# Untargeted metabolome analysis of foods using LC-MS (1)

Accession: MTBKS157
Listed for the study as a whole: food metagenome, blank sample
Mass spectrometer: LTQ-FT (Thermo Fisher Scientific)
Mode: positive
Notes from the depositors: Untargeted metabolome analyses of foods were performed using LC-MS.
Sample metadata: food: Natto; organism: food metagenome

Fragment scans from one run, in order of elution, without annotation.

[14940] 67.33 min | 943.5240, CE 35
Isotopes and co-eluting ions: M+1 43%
mass/charge    Intensity %
600.4703       100
922.7184       91
839.8797       90
930.5381       74
883.3884       66
441.2823       57
696.6370       54
926.3190       49
915.1382       46
629.6830       44
732.3995       43
365.8316       39
897.8924       39
888.9349       36

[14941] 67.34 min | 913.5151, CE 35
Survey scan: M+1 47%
mass/charge    Intensity %
812.6484       100
822.3331       91
862.5937       67
722.1186       52
553.6194       48
904.5894       39
696.5693       39
498.2495       38
884.9590       22
895.5806       21
896.7475       20
881.3880       19
831.3499       19
600.3898       18

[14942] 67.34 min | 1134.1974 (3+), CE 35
mass/charge    Intensity %
1985.3733      100
1999.8103      82
1826.2991      82
1988.1339      64
1911.6847      45
1958.5057      30
1959.5433      28
1951.3035      27
1980.3580      24
1983.6238      23
1962.7610      21
1996.8461      19
1953.8524      19
1101.4624      18

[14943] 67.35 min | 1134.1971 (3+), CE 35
mass/charge    Intensity %
1926.9836      100
1982.1858      57
1939.9875      43
1843.6571      35
1947.7186      32
1919.0341      30
1972.2594      14
1990.8265      14
1924.6156      14
1988.4441      14
1913.9529      11
1986.5100      11
1994.1625      7
1223.1478      7

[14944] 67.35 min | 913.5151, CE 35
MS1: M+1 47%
mass/charge    Intensity %
896.7111       100
807.1413       96
882.4830       91
832.9894       88
737.2314       83
709.4855       75
712.7316       65
842.1984       59
363.1237       52
852.8845       51
878.9251       47
758.2158       46
647.5074       43
767.5530       43

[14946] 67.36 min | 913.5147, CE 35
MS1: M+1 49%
mass/charge    Intensity %
861.4287       100
822.1082       39
895.7416       37
784.6940       24
718.8044       23
830.4370       22
520.3141       20
785.3586       18
579.3724       18
842.4867       16
747.4232       15
614.3849       15
726.2307       14
650.5511       12

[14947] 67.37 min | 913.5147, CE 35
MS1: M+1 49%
mass/charge    Intensity %
791.6132       100
896.1230       90
838.3270       61
629.4745       44
838.9696       32
361.9861       30
592.5655       14
631.7631       9

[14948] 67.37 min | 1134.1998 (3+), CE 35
mass/charge    Intensity %
1982.2587      100
1992.4042      84
1966.5188      79
1947.5149      32
1942.9720      27
1960.2585      22
1962.5984      21
1090.2554      20
1395.1553      18
1830.8400      18
1567.5105      17
1939.5092      16
1461.4904      16
1890.1086      15

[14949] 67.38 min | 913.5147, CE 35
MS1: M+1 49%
mass/charge    Intensity %
773.5891       100
871.3124       32
844.6446       27
289.2402       26
683.3486       25
507.8736       24
682.0667       21
409.0835       17
697.8737       16
540.9723       16
525.2907       12
850.7692       11
563.5624       10
816.7454       10

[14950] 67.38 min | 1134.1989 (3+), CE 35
mass/charge    Intensity %
1932.2394      100
1996.9973      91
1978.4447      62
1977.8412      52
1936.3933      48
1993.9166      46
1969.3732      42
1915.0383      28
1999.8196      25
1994.5807      25
1990.6139      19
1983.4620      18
1922.4803      18
1882.0795      17

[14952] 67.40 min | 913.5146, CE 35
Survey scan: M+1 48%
mass/charge    Intensity %
791.0023       100
854.2341       95
904.1123       91
895.5167       83
820.9874       76
430.3369       75
798.5883       69
897.7652       64
901.8668       63
883.9000       59
899.0240       54
395.4362       48
741.5688       47
313.3052       42

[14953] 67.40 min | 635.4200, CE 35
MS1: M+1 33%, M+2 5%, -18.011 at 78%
mass/charge    Intensity %
494.3224       100
603.2446       75
626.0530       20
575.6116       19
617.2225       19
618.1374       13
561.7336       12
337.1432       11
599.4424       11
549.9608       7
555.7939       5
554.2291       5
582.3681       5
495.5670       4

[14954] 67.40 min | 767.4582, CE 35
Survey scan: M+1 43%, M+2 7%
mass/charge    Intensity %
728.3947       100
754.4933       62
612.9311       57
629.5563       37
688.9216       36
602.5404       35
636.1719       32
705.3261       27
469.4194       24
605.4499       20
749.6513       18
542.4467       18
386.6536       13
634.2197       13

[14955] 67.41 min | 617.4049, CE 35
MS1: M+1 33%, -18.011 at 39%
mass/charge    Intensity %
599.1738       100
581.4836       20
599.9230       13
605.4451       11
495.3496       8
434.5232       6
518.8347       5
534.5548       5
423.2855       5
580.2230       4

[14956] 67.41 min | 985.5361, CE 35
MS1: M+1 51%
mass/charge    Intensity %
911.4106       100
441.4642       66
941.5876       54
724.0093       45
883.9532       42
967.4421       35
529.3645       28
930.5620       25
883.2122       25
929.4070       25
301.1926       24
488.3754       23
642.5476       21
614.1237       21

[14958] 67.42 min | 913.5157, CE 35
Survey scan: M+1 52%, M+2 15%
mass/charge    Intensity %
868.2334       100
891.1644       92
818.2440       47
768.5200       42
458.9790       40
784.6277       39
718.5661       38
795.7228       38
781.5938       38
487.3303       37
473.2198       36
896.8665       31
892.9484       26
505.5596       25

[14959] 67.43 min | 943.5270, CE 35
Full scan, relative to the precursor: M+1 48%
mass/charge    Intensity %
797.7706       100
589.5701       40
915.5239       37
681.6236       35
925.3699       21
281.7371       18
854.7119       17
556.6859       15
351.2452       12

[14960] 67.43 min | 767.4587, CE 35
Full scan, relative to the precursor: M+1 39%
mass/charge    Intensity %
441.3054       100
423.4284       85
581.4454       84
634.5054       73
699.4594       63
751.1162       61
749.5034       61
617.0617       45
427.1431       40
503.1600       39
640.4694       38
739.4114       37
733.4840       37
730.9786       36

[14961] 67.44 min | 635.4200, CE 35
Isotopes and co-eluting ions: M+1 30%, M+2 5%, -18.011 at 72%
mass/charge    Intensity %
494.4179       100
603.1081       32
566.9694       12
617.0797       11
563.0319       9
515.2722       9
490.6661       6
575.4169       6
617.7018       5
445.0820       5

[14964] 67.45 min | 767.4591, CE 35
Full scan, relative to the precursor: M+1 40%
mass/charge    Intensity %
651.4897       100
653.5231       52
622.5005       48
441.4256       44
612.9057       26
466.5192       26
654.3417       25
723.3825       20
684.7968       14
498.7799       14
749.4065       13
244.2098       7
626.3936       6

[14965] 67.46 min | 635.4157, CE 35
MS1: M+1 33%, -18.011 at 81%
mass/charge    Intensity %
494.3383       100
603.3854       80
581.6285       13
590.6059       13
618.4946       11
204.1588       11
617.3914       10
507.5359       8
518.5800       7
298.2362       6
263.2695       5
573.6904       4

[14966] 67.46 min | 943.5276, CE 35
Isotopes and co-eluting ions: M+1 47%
mass/charge    Intensity %
600.6375       100
810.4714       78
615.9526       77
784.1951       61
531.5108       48
414.2983       35

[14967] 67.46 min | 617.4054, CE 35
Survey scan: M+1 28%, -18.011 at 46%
mass/charge    Intensity %
599.2766       100
423.4931       15
585.2042       11
600.3146       8
562.9190       7
486.3589       7
504.3470       6
608.5792       6
445.1006       5
405.3996       5
542.6703       5
550.4104       5
552.1257       5
416.1488       4

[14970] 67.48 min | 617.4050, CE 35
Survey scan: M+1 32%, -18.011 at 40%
mass/charge    Intensity %
599.4965       100
598.7101       30
581.7327       25
405.3740       24
585.3884       20
608.4453       19
500.2839       15
386.1848       12
574.0835       12
503.7446       12
459.5427       11
592.8094       11
441.1661       10
557.7839       9

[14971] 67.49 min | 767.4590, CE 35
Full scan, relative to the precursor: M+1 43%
mass/charge    Intensity %
567.4789       100
609.3445       58
713.4778       47
300.1898       37
629.0449       34
751.6928       33
517.6828       15

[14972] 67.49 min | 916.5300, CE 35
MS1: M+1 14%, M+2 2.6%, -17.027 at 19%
mass/charge    Intensity %
848.2438       100
877.9413       93
374.2036       66
896.8752       55
612.4015       54
843.5519       52
617.6312       47
784.4636       46
532.4214       41
807.8196       34
757.5564       32
728.4852       28
819.7666       24
657.2744       22

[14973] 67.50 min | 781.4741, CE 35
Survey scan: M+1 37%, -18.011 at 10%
mass/charge    Intensity %
744.5516       100
763.1083       99
599.3314       70
441.2226       66
323.0585       43
269.8621       26
304.1101       25
650.4350       24
338.7408       24
246.8156       23
616.5121       22
459.5421       21
569.6103       21
637.9888       21

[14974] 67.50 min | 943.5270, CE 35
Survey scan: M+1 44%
mass/charge    Intensity %
926.8267       100
542.6625       77
834.2557       65
629.6572       35

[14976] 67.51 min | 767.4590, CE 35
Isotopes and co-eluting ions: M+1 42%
mass/charge    Intensity %
427.2635       100
749.7761       65
423.3000       45
469.2629       38
633.0010       24
585.4367       22
656.2929       19
528.7782       17
618.2894       14

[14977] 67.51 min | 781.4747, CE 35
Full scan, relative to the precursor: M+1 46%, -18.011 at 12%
mass/charge    Intensity %
620.2925       100
737.5162       72
479.1180       71
402.1082       43
706.8190       26
764.6570       24

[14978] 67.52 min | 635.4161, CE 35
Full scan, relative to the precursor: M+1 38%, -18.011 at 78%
mass/charge    Intensity %
495.4074       100
494.5684       77
604.1431       74
618.4202       67
355.8887       43
619.5101       20
600.1247       20
539.6331       18
518.1512       17
576.1891       17
586.1882       13
471.4031       13
448.9452       11
261.1227       10

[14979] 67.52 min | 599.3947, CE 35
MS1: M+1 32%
mass/charge    Intensity %
581.4284       100
423.4420       61
441.3694       43
351.1211       8
365.3719       8
379.2322       7
421.2333       6
217.2005       6
247.2896       5
419.4381       4

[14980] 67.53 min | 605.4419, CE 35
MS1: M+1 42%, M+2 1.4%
mass/charge    Intensity %
441.3676       100
423.4853       55
551.4518       15
587.4574       11
569.4716       7
422.8755       6
247.2421       5

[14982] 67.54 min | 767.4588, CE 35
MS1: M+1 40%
mass/charge    Intensity %
524.3896       100
566.4230       93
750.3423       76
352.1939       64
584.8117       56
724.7232       49
652.1612       33
307.2387       24

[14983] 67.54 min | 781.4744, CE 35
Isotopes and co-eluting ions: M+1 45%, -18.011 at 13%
mass/charge    Intensity %
323.2751       100
538.1951       47

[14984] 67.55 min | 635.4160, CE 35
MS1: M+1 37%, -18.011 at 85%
mass/charge    Intensity %
495.0421       100
604.6132       67
520.6379       39
576.3893       38
563.8619       35
595.6906       26
275.9746       22
618.2876       20
366.8536       16
519.1902       15
619.6404       15
547.5970       12
488.5587       12
300.2511       11

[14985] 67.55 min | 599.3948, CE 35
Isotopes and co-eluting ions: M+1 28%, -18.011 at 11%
mass/charge    Intensity %
581.4667       100
423.4435       55
441.4097       33
405.3949       27
247.2302       7
421.5123       7
217.1219       7
351.1091       6
563.4507       6
215.2695       6
419.4428       5
365.2720       5
411.4494       4

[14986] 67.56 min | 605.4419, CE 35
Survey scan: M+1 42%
mass/charge    Intensity %
441.2809       100
423.3324       44
569.3277       10
459.0786       9
587.4258       8
551.4689       7

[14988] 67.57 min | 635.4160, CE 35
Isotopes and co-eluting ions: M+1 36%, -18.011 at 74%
mass/charge    Intensity %
494.3511       100
591.9477       78
604.4182       67
587.7721       51
614.6064       35
618.6973       34
311.8771       29
495.2402       29
376.3997       24
404.1358       21
423.4728       16
627.4816       14
600.7050       13
292.3388       9

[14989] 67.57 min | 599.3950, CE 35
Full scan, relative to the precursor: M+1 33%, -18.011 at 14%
mass/charge    Intensity %
581.4334       100
423.4684       62
441.3907       28
405.3600       22
351.1848       10
365.3459       8
379.3985       7
383.3854       6
281.2128       5
563.6502       5
419.3735       4

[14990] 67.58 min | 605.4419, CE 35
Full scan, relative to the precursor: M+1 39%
mass/charge    Intensity %
441.3790       100
423.4604       44
587.3815       15
569.4058       14
551.4418       5
458.4432       4

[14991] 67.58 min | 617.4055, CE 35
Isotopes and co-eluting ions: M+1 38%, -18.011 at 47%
mass/charge    Intensity %
600.4527       100
596.3154       22
585.5512       19
287.0437       18
324.3889       18
586.2843       18
424.7381       17
530.8855       14
534.6281       14
582.1332       13
340.2242       13
285.2664       11
459.2285       10
572.3066       10

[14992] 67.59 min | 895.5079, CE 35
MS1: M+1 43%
mass/charge    Intensity %
243.2374       100
572.7138       39

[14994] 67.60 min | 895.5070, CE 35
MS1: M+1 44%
mass/charge    Intensity %
454.9587       100
877.3609       72

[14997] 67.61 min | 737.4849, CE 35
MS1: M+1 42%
mass/charge    Intensity %
441.2706       100
605.0897       66
580.9401       11
549.7446       10
635.6000       10
479.2004       6
719.8646       6
425.3183       6
590.5288       5
423.3433       5

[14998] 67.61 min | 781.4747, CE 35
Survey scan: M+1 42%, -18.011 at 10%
mass/charge    Intensity %
423.2860       100
764.4274       100
763.5288       93
441.3044       86
617.3745       77
304.9825       60
543.9088       59
605.1970       58
724.5505       56
651.4860       55
459.7956       43
442.2393       38
606.7055       33
396.1170       32

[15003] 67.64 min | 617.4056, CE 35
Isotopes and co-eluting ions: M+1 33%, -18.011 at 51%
mass/charge    Intensity %
600.4421       100
586.3243       24
441.4011       21
501.3659       14
609.4335       11
323.3361       8
599.6889       8
336.3174       8
354.3170       8
374.2336       6
404.6579       6
562.8947       5
402.4515       5
442.3314       5

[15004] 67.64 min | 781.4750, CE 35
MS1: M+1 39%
mass/charge    Intensity %
600.1638       100
764.2980       94
651.5206       77
305.8329       76
423.6982       67
670.5417       60
325.0887       38
285.1948       30
616.6694       16
327.3334       14

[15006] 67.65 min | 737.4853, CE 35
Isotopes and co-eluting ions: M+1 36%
mass/charge    Intensity %
268.0281       100
714.5474       47

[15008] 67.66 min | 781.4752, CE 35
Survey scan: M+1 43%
mass/charge    Intensity %
763.1383       100
423.1229       41
764.3641       32
405.4849       20
724.3955       19
606.1149       18
304.9586       18
616.7261       17
430.2994       16
600.3874       16
632.0541       16
742.6404       15
424.3505       15
599.7069       13

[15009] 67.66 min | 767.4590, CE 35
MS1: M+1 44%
mass/charge    Intensity %
751.5297       100
557.4658       94
698.8072       94
424.0403       68
519.2070       60
741.2740       60
600.3683       55
491.1514       55
574.7116       45
750.5905       43
604.3568       43
641.7745       37
733.5509       35
749.2596       35

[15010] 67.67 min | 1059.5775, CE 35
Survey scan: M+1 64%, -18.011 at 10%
mass/charge    Intensity %
362.2571       100
790.1700       79

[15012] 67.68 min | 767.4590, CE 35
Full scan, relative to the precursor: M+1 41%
mass/charge    Intensity %
557.3171       100
655.9464       89
599.5983       43
501.9799       29
622.6516       24
582.4219       19
760.3137       13
443.1603       12
750.7232       8

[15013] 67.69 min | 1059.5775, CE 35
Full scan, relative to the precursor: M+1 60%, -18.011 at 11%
mass/charge    Intensity %
967.3109       100
910.1365       45
992.8560       39

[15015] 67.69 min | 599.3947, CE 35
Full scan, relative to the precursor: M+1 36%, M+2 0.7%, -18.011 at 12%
mass/charge    Intensity %
582.5654       100
581.5076       46
424.3457       35
423.4852       32
442.4029       26
441.3812       24
215.0517       9
421.3930       8
404.8967       6
379.4693       6
334.1828       6
564.5416       5
391.1259       5
366.3187       4

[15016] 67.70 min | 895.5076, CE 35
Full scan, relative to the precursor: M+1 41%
mass/charge    Intensity %
801.5020       100
878.4612       71
513.3964       26
783.1094       19

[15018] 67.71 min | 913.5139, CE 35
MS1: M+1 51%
mass/charge    Intensity %
910.0185       100
444.6794       65
720.2095       51
375.5013       38

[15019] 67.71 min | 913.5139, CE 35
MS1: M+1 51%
mass/charge    Intensity %
646.5380       100
782.5638       78
632.5903       49
419.8448       44
437.0002       36
441.5073       36
680.4023       35
454.8290       30
878.0527       26
767.1677       25
752.8290       18
895.5539       17
636.3689       16

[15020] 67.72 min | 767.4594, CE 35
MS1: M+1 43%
mass/charge    Intensity %
557.4933       100
424.3871       78
423.3325       50
751.2435       49
659.8542       34
653.9132       31
711.4538       25
540.6790       22
506.2215       22
751.9171       22
592.4783       21
604.1219       20
549.4343       20
637.5316       20

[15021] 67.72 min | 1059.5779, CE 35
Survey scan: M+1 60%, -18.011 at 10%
mass/charge    Intensity %
989.5735       100
1024.7411      27
751.4978       20
675.4573       20
591.5920       20
466.7624       9

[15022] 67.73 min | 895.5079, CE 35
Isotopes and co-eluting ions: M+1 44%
mass/charge    Intensity %
878.1974       100
539.3361       72
635.4313       66
542.0230       49
449.3365       40
465.4178       38
668.7475       34
780.1625       23

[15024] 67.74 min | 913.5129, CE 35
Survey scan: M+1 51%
mass/charge    Intensity %
895.3548       100
799.7648       45
663.1170       22

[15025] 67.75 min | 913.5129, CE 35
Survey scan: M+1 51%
mass/charge    Intensity %
781.2287       100
895.2341       65
605.1851       62
441.3102       43
616.9355       31
599.5178       30
763.1961       22
423.3624       19
323.0016       17
766.9190       16
635.0684       12
458.5162       11
305.2332       9
867.9384       8

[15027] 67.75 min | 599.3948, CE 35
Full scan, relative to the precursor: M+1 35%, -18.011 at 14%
mass/charge    Intensity %
582.5311       100
581.4238       90
423.2908       70
405.4393       52
424.3753       52
441.3545       34
406.3719       30
442.3585       29
215.0700       10
364.6831       10
421.6671       9
380.3097       8
203.0483       7
418.4656       7

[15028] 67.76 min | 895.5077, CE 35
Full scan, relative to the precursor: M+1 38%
mass/charge    Intensity %
782.8886       100
635.2862       34
750.6454       33
618.5401       21
878.2830       16
549.3250       14
515.0770       13
736.4547       13
573.0966       12
399.3842       11

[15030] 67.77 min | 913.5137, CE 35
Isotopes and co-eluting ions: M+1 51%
mass/charge    Intensity %
754.7231       100
871.4371       88
784.6663       75

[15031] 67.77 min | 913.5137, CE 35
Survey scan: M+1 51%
mass/charge    Intensity %
892.6785       100
802.6405       73
799.3917       72
749.6782       71
845.2870       70
631.4725       69
887.5175       50
896.6578       49
625.6246       44
442.0272       39
621.2430       38
496.3029       36
424.4330       32
895.5126       31

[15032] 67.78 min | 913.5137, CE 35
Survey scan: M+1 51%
mass/charge    Intensity %
783.2747       100
897.6250       75
637.3502       75
872.1362       59
641.1152       58
890.2119       58
789.7587       52
558.2846       46
769.1203       40
573.1530       35
607.3634       27
485.4745       25
797.4446       24
412.9702       23

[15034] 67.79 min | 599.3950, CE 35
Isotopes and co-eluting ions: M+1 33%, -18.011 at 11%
mass/charge    Intensity %
581.4576       100
582.3978       72
423.4031       69
441.3212       43
424.3528       39
442.3691       30
405.4225       26
406.4290       19
364.9803       9
564.6359       8
247.2613       7
351.3229       7
379.7949       6
383.3868       6

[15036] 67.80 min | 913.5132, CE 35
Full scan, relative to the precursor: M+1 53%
mass/charge    Intensity %
441.7355       100
598.7026       81
834.3835       77
297.2728       67
797.6934       67
841.5773       65
766.5450       43
556.9188       38
799.9434       37
459.2181       35
789.6785       28
784.9638       28
358.1342       27
692.7268       26

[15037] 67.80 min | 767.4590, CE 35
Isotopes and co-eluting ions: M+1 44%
mass/charge    Intensity %
441.3119       100
599.2469       36
748.7305       33
749.3825       29
423.2701       25
617.4544       23
616.7643       18
458.8026       13
577.0479       10
519.3886       10
495.2909       9
565.4932       7
482.8723       7
601.5739       7

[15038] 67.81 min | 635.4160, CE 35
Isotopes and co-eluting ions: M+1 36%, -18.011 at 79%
mass/charge    Intensity %
494.4368       100
617.4953       46
425.8470       14
612.6961       11
280.0283       10
603.4471       10
373.0137       9
585.6495       7

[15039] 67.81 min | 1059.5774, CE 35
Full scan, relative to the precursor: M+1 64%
mass/charge    Intensity %
450.2051       100

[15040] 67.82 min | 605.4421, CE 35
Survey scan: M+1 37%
mass/charge    Intensity %
442.3203       100
441.2327       40
423.2829       31
424.2675       30
524.5997       26
570.3519       19
409.3313       16
587.9666       14
552.1418       14
475.0922       13
569.3156       12
458.8230       11
460.2357       10
545.2523       10

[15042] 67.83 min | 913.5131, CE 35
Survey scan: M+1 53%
mass/charge    Intensity %
897.2941       100
795.2658       92
784.2778       73
898.3543       71
886.6805       62
703.3277       50
594.0674       41
862.4594       38
896.2269       35
462.5010       32
787.2043       32
832.8431       29
890.4116       25
672.1855       22

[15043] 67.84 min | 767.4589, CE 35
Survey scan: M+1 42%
mass/charge    Intensity %
749.3277       100
441.1953       95
599.3611       76
423.3983       66
617.1164       57
593.7586       41
540.3283       39
757.7721       23
717.6036       23
615.0310       19
545.0925       17
635.0562       17
750.0315       16
581.3357       16

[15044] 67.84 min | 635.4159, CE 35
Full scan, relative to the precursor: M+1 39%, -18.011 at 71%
mass/charge    Intensity %
494.3937       100
504.2156       49
575.3913       28
559.2769       28
520.6198       25
603.5225       21
325.3595       16
555.4354       10
617.5966       7
618.3106       7
616.5395       6
591.6456       5
362.1749       5
467.2086       5

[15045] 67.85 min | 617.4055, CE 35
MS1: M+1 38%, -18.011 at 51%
mass/charge    Intensity %
585.2527       100
599.4140       16
383.4026       9
495.2489       8
598.3801       7
494.2647       4

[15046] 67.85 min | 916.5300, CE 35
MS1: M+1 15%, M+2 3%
mass/charge    Intensity %
685.6882       100
429.1779       95
785.4304       92
770.5774       64
508.1360       34
769.5883       32

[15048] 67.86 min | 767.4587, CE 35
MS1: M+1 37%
mass/charge    Intensity %
441.3602       100
749.0391       90
744.3814       47
599.4205       47
616.9118       46
423.4567       38
713.3366       34
749.7943       31
739.3427       24
484.2449       24
592.3016       15
758.4035       14
442.4229       14
383.3287       13

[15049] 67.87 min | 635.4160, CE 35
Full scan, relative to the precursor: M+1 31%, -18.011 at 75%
mass/charge    Intensity %
494.4315       100
603.3630       48
377.8702       44
442.1772       20
470.3000       13
560.6116       12
576.3121       9
341.2628       7
546.2820       6
423.3857       5

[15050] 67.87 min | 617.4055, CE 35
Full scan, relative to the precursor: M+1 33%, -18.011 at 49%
mass/charge    Intensity %
585.3709       100
599.4405       41
423.4025       6
598.8342       6

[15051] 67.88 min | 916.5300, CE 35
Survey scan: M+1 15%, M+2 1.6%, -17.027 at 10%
mass/charge    Intensity %
882.9728       100
826.5536       54
442.3032       32
893.8796       30
674.7287       22
445.3707       21
586.7333       9

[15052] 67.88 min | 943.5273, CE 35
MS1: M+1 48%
mass/charge    Intensity %
797.2307       100
925.3103       74
837.6691       68
830.2916       46
589.4692       44
645.7094       44
914.3531       39
495.9680       33
598.9932       31
647.3825       30
926.1910       29
928.6489       29
385.3036       28
870.4730       26

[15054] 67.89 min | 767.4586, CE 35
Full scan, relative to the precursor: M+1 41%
mass/charge    Intensity %
723.5202       100
599.2629       45
618.1353       42
584.4111       40
665.0842       38
722.1038       36

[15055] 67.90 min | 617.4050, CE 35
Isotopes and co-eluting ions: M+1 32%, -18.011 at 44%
mass/charge    Intensity %
585.3306       100
599.3774       81
581.4739       9
430.2396       8
563.3997       7
441.2855       6
423.3886       6

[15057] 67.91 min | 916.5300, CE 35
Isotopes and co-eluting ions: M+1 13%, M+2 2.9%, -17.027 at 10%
mass/charge    Intensity %
898.1143       100
829.8154       91
837.1240       84
799.5458       78
881.9998       76
796.3964       60
773.3961       57
395.1275       53
898.9354       41
554.3752       41
704.2487       26
460.0295       26
846.5602       23
672.3475       21

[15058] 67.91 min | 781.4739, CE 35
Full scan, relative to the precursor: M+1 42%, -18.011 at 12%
mass/charge    Intensity %
763.3630       100
441.4451       67
423.3249       42
599.4177       34
605.1352       28
764.1683       25
323.3669       20
753.5250       19
651.0618       18
545.5867       17
752.2203       17
617.0767       16
581.4402       15
304.9938       13

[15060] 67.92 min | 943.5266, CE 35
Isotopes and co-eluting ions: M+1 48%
mass/charge    Intensity %
829.2480       100
787.0159       64
797.2455       48
875.2768       41
830.0916       37
587.6620       36
629.5057       26
877.0200       22
441.4122       21
635.2093       21
620.8897       19
599.3021       19
696.2224       19
855.7560       18

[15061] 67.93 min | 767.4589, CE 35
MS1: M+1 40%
mass/charge    Intensity %
750.2244       100
600.2151       75
599.4667       36
681.2000       34
749.1780       27
627.4448       24
709.3627       23
562.2390       22
524.5284       21
751.7958       20
607.3262       19
653.3530       17
475.2596       17
487.3383       16

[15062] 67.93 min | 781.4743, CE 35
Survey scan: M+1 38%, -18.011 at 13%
mass/charge    Intensity %
599.4155       100
763.0327       98
423.4206       93
737.2098       69
604.7842       49
510.1929       40
707.1295       38
476.0825       35
653.0108       26
763.6632       26
764.4058       26
635.0639       25
759.7659       23
571.5765       21
